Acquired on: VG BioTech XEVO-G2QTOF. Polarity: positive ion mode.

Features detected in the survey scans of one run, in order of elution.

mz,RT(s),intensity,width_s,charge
1258.388,309,5.6e2,1,-
648.163,309,1.3e3,1,1
370.165,309,5.2e2,1,-
481.195,309,7.8e2,1,-
562.407,309,6.4e2,1,-
361.091,309,1.2e3,3,1
608.142,309,1.0e3,1,1
511.193,309,5.8e2,1,-
177.052,310,6.6e2,1,-
307.264,310,5.8e2,2,-
481.172,310,8.9e2,1,1
635.241,310,5.2e2,1,-
621.358,310,7.6e2,1,-
316.143,310,7.4e2,1,-
618.278,310,5.8e2,1,-
590.148,310,5.8e2,2,-
511.185,310,6.9e2,2,-
613.189,310,5.4e2,1,-
642.181,310,5.2e2,1,-
307.261,310,5.1e2,1,-
621.362,310,7.9e2,2,-
177.054,310,7.7e2,2,-
492.175,311,1.1e3,3,-
649.197,311,4.9e2,1,1
316.151,311,6.6e2,2,-
201.163,311,5.1e2,6,-
618.272,311,6.3e2,1,-
690.213,311,7.9e2,1,-
627.266,311,7.8e2,2,-
708.231,311,8.3e2,1,-
177.051,311,5.7e2,1,-
111.021,311,6.0e2,5,-
618.263,311,5.2e2,1,-
589.144,312,9.5e2,3,-
648.236,312,7.2e2,2,-
239.127,312,9.5e2,1,-
481.199,312,5.3e2,2,-
724.370,312,7.1e2,2,1
158.960,312,6.8e2,3,-
111.018,312,5.0e2,3,-
